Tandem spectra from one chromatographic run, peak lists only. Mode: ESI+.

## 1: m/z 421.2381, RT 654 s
95.0308:40|98.8981:41|146.9741:45|163.0094:38|164.0118:44|171.1327:46|189.0972:41|193.0381:43|213.0412:35|221.0510:83|223.0973:43|251.1293:48|252.1266:56|265.0023:33|303.0335:41|318.2224:43|321.1463:100|334.9542:39

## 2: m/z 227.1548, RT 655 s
157.0123:44|167.0682:47|170.0724:39|183.0842:100|184.0951:68|185.1347:45|186.1051:51|186.1268:39|196.0998:61|197.0419:41|197.0990:59|198.1051:39|199.1056:53|207.0810:40|209.0976:50|210.1056:87|213.1254:45|214.1438:46

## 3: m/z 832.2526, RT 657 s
162.1548:15|221.0827:20|281.0495:22|295.0989:23|297.6965:16|299.0549:43|299.0884:16|354.2690:18|355.0668:100|356.0704:54|357.0736:24|359.0277:19|370.1267:23|373.0792:16|415.0335:29|429.0911:28|448.2985:16|815.4824:16

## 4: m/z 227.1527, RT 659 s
117.9568:41|118.9812:39|127.1039:37|132.0706:35|140.9754:36|153.0664:38|154.0591:43|158.0891:36|183.0880:43|184.1040:39|195.0836:55|197.0967:65|198.1172:100|199.1253:36|209.1014:53|210.1208:37|225.1335:70|227.1547:35

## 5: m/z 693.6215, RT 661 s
151.1060:90|168.0654:87|172.0845:79|184.0705:89|203.1637:89|228.0403:72|255.0009:74|265.1554:75|291.2104:92|327.2135:74|329.3099:100|359.2071:72|435.3729:69|439.7802:93|440.2184:72|533.4503:92|567.3512:71|595.0385:75

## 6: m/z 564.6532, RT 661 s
120.9883:92|248.2282:69|263.2278:93|284.2983:72|311.1188:75|311.2886:72|312.3272:75|431.2558:64|435.6797:79|442.0816:97|486.2526:88|487.4554:67|491.2756:67|547.3985:82|561.4661:79|562.4470:69|562.4848:72|562.8623:100

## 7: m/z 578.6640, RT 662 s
100.1069:11|127.1420:12|164.9103:19|221.1349:11|279.0959:12|282.2758:11|283.2627:12|313.1732:16|349.0458:13|410.1721:11|464.3071:21|485.4457:11|574.6290:12|575.4116:14|576.2994:13|576.4068:15|576.5096:10|578.6581:100

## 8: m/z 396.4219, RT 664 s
107.0392:13|123.0322:14|130.1524:28|159.1164:14|181.0753:14|213.0446:12|214.2107:19|226.2082:15|243.2507:14|284.3019:16|292.1582:14|335.1918:17|340.3551:13|346.0640:20|383.1214:13|390.1945:15|394.1976:14|396.4177:100

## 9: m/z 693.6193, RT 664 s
98.9815:54|133.0786:61|164.0836:52|173.1143:53|184.0658:60|186.1219:76|213.1027:52|251.1174:53|313.1859:55|373.2248:48|394.1146:55|408.3250:72|542.0034:59|577.5231:60|623.2707:61|643.6297:52|689.5807:59|693.6119:100

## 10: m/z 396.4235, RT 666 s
124.0828:18|130.1512:30|156.1291:17|162.9897:19|169.0626:13|191.0151:14|199.9016:15|269.9654:14|298.2774:13|341.3532:14|341.3737:15|368.1727:14|379.3460:17|382.2850:14|394.2184:17|394.2572:14|394.3904:14|396.4179:100

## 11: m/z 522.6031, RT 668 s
45.9169:100|123.0959:85|192.9579:64|232.0499:100|236.9734:64|252.2624:88|255.2288:83|261.1590:80|277.1013:58|312.2914:68|320.1169:85|369.3251:90|443.5208:76|459.3806:70|477.4300:56|497.0239:70|516.2024:63|520.5690:73

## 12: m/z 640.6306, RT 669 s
78.8770:30|117.0851:28|165.0914:28|178.1179:38|186.1186:30|241.1013:23|270.9722:25|272.7994:23|317.7115:31|324.3239:25|356.3438:69|371.1588:24|389.9694:24|391.2979:100|532.4335:24|551.3657:24|603.5108:25|622.4967:25

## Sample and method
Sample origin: Homo sapiens
MS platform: maXis
Preparation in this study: Sputum extracted sequentially with ethyl acetate then methanol, dried, redissolved in methanol; Bruker maXis qTOF, water/acetonitrile gradient with 0.1% formic acid, positive mode data-dependent MS/MS.
This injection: clinical group: cystic fibrosis; extract: ethyl acetate then methanol; material: sputum
Data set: Old Sputum Longitudinal
MassIVE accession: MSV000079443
